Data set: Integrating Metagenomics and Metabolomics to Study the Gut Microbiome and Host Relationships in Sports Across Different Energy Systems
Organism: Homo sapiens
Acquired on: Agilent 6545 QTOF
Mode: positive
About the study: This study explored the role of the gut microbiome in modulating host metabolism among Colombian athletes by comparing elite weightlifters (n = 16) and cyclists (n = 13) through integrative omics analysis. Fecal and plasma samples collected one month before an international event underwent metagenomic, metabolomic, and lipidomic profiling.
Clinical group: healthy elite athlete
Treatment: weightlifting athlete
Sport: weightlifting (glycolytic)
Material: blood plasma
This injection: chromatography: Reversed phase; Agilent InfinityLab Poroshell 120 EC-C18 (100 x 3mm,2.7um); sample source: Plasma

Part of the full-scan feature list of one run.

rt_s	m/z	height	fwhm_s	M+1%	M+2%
1033	535.377	3.8e3	6	-	-
1033	599.463	3.1e3	23	-	-
1033	950.478	3.1e3	74	-	-
1033	263.238	2.9e3	46	-	-
1033	385.348	2.7e3	12	-	-
1033	719.537	2.7e3	41	-	-
1033	857.587	2.6e3	50	-	-
1033	733.609	2.6e3	25	-	-
1033	587.454	2.3e3	16	-	-
1033	823.604	2.2e3	26	-	-
1033	849.552	1.9e3	7	-	-
1033	613.441	1.9e3	5	-	-
1033	901.804	1.8e3	11	-	-
1033	59.049	1.7e3	9	-	-
1034	908.507	6.9e3	57	-	-
1034	874.787	3.3e3	45	60	-
1034	401.341	3.2e3	4	-	-
1034	878.474	2.7e3	49	78	-
1034	862.787	2.4e3	43	-	-
1034	613.521	2.3e3	11	-	-
1034	1075.306	2.2e3	34	81	-
1034	877.804	2.0e3	34	-	-
1034	579.428	1.9e3	8	-	-
1035	537.536	5.3e3	24	-	-
1035	993.255	2.7e3	61	-	-
1035	97.101	2.6e3	17	-	-
1035	748.533	2.0e3	5	-	-
1035	547.434	1.9e3	10	-	-
1035	541.460	1.9e3	7	-	-
1035	859.499	5.3e3	77	-	-
1035	758.222	4.4e3	45	-	-
1035	429.374	4.3e3	13	-	-
1035	559.517	2.5e3	13	-	-
1035	753.569	2.1e3	15	-	-
1035	933.513	1.7e3	8	-	-
1036	823.640	3.2e3	66	-	-
1036	89.060	3.2e3	104	-	-
1036	854.655	2.9e3	30	-	-
1036	890.499	2.4e3	35	-	-
1036	888.484	1.9e3	27	-	-
1037	573.450	3.7e3	22	-	-
1037	721.585	2.4e3	64	-	-
1037	824.769	2.3e3	56	-	-
1037	809.739	2.2e3	13	-	-
1037	791.618	2.1e3	7	-	-
1037	836.676	1.9e3	11	-	-
1038	778.573	4.4e3	11	-	-
1038	451.377	3.3e3	6	-	-
1038	909.511	3.1e3	70	-	-
1038	898.462	3.0e3	84	-	-
1038	868.513	2.2e3	28	-	-
1038	830.616	1.7e3	8	-	-
1039	228.269	3.2e3	94	-	-
1039	948.726	2.9e3	73	-	-
1039	445.368	2.4e3	12	-	-
1039	867.502	2.0e3	23	-	-
1039	774.657	1.9e3	8	-	-
1039	445.121	1.8e3	8	-	-
1040	121.040	6.5e3	4	-	-
1040	752.560	2.9e3	13	-	-
1040	121.072	2.4e3	132	-	-
1040	584.477	2.4e3	19	-	-
1040	755.607	1.9e3	19	-	-
1040	458.348	1.9e3	32	-	-
1040	675.511	1.9e3	18	-	-
1040	1068.650	1.8e3	28	-	-
1041	279.160	6.2e3	5	-	-
1041	924.271	3.8e3	17	94	77
1041	569.477	3.1e3	4	-	-
1041	876.801	3.1e3	57	-	-
1041	399.251	2.8e3	72	-	-
1041	571.431	2.4e3	30	-	-
1041	601.479	2.1e3	24	-	-
1041	701.598	1.8e3	14	-	-
1041	876.556	1.8e3	5	-	-
1041	802.587	1.6e3	7	-	-
1041	755.579	1.6e3	9	-	-
1041	572.439	1.6e3	13	-	-
1042	435.348	8.0e3	5	-	-
1042	532.441	3.3e3	23	-	-
1042	533.454	2.6e3	46	-	-
1042	355.286	2.0e3	8	-	-
1042	801.679	1.6e3	13	-	-
1043	299.351	5.8e3	49	-	-
1043	516.424	4.5e3	12	42	-
1043	253.253	3.1e3	8	-	-
1043	866.500	2.9e3	42	-	-
1043	223.064	2.5e3	15	-	-
1043	778.693	2.0e3	29	-	-
1043	393.321	1.7e3	6	-	-
1044	101.060	5.8e3	5	-	-
1044	371.317	5.7e3	4	-	-
1044	111.044	5.5e3	4	-	-
1044	393.297	5.1e3	4	-	-
1044	1074.306	3.3e3	45	-	-
1044	868.966	2.5e3	88	-	-
1044	794.724	2.3e3	27	-	-
1044	823.757	1.9e3	24	-	-
1044	923.466	1.6e3	5	-	-
1044	825.652	1.4e3	8	-	-
1045	864.487	4.7e3	35	-	-
1045	601.529	3.6e3	10	-	-
1045	298.382	2.3e3	18	-	-
1045	885.512	2.2e3	23	-	-
1045	799.636	2.0e3	13	-	-
1046	312.327	6.5e3	5	-	-
1046	854.289	3.3e3	34	117	-
1046	928.695	2.5e3	5	-	-
1046	765.560	2.3e3	9	-	-
1046	748.608	2.0e3	17	-	-
1046	828.605	1.5e3	5	-	-
1046	777.572	1.5e3	7	-	-
1046	312.363	1.4e3	8	-	-
1047	567.463	4.0e3	4	-	-
1047	561.487	3.9e3	40	-	-
1047	1073.308	3.1e3	48	-	-
1047	767.697	2.4e3	42	-	-
1047	752.524	1.9e3	8	-	-
1048	589.445	4.5e3	7	-	-
1048	920.455	4.3e3	50	-	-
1048	774.631	2.8e3	16	-	-
1048	834.656	2.4e3	4	-	-
1048	972.244	2.0e3	15	-	-
1048	540.449	1.7e3	11	-	-
1048	602.531	1.6e3	7	-	-
1048	863.790	1.6e3	12	-	-
1049	628.376	6.7e3	32	46	-
1049	598.511	1.9e3	6	-	-
1049	566.412	1.7e3	9	-	-
1050	515.414	4.6e3	20	-	-
1050	741.560	1.8e3	22	-	-
1051	296.296	7.1e3	5	-	-
1051	371.102	6.6e3	7	-	-
1051	55.055	6.3e3	6	-	-
1051	149.133	5.0e3	7	-	-
1051	95.086	4.8e3	6	-	-
1051	71.086	4.6e3	6	-	-
1051	125.096	4.4e3	6	-	-
1051	57.070	4.0e3	17	-	-
1051	81.070	3.9e3	4	-	-
1051	445.121	3.8e3	7	-	-
1051	123.117	3.8e3	6	-	-
1051	850.786	3.6e3	61	-	-
1051	177.164	2.9e3	4	-	-
1051	111.081	2.8e3	4	-	-
1051	360.325	2.6e3	4	-	-
1051	97.065	2.6e3	4	-	-
1051	893.757	1.4e3	7	-	-
1052	109.101	7.6e3	7	-	-
1052	431.353	7.2e3	8	30	-
1052	69.070	7.1e3	5	-	-
1052	135.117	6.5e3	5	-	-
1052	100.076	5.9e3	4	-	-
1052	111.117	5.9e3	4	-	-
1052	1000.789	5.5e3	4	72	-
1052	121.101	4.9e3	6	-	-
1052	848.772	4.4e3	59	-	-
1052	537.396	4.0e3	16	-	-
1052	139.111	4.0e3	5	-	-
1052	107.086	3.7e3	9	-	-
1052	429.089	3.6e3	14	-	-
1052	407.334	3.5e3	7	-	-
1052	149.058	3.5e3	10	-	-
1052	298.366	3.4e3	9	-	-
1052	865.488	3.1e3	33	-	-
1052	265.253	3.0e3	4	-	-
1052	656.512	2.8e3	12	-	-
1052	447.347	2.6e3	20	-	-
1052	212.237	2.4e3	30	-	-
1052	577.127	2.2e3	17	-	-
1052	679.434	2.1e3	9	-	-
1052	227.201	1.9e3	11	-	-
1052	357.069	1.7e3	12	-	-
1052	875.791	1.6e3	7	-	-
1052	740.521	1.3e3	10	-	-
1053	900.801	2.7e3	48	-	-
1053	592.466	2.3e3	9	-	-
1053	336.326	2.1e3	16	-	-
1053	792.707	1.9e3	47	-	-
1053	796.736	1.9e3	36	-	-
1054	682.635	4.1e3	8	-	-
1054	828.606	1.6e3	13	-	-
1055	921.458	3.7e3	44	-	-
1055	839.632	3.6e3	165	-	-
1055	398.342	3.5e3	7	-	-
1055	747.534	3.4e3	4	106	-
1055	974.478	2.5e3	38	-	-
1055	728.557	2.2e3	17	-	-
1055	883.640	2.0e3	36	-	-
1055	878.471	1.8e3	11	-	-
1055	790.688	1.6e3	6	-	-
1056	972.465	4.2e3	32	77	-
1056	754.572	4.1e3	56	-	-
1056	874.556	2.3e3	21	-	-
1056	850.558	2.1e3	14	-	-
1057	824.650	2.8e3	26	-	-
1057	726.556	2.8e3	19	-	-
1057	884.667	2.3e3	8	-	-
1057	923.470	1.8e3	10	-	-
1058	725.522	5.6e3	7	58	-
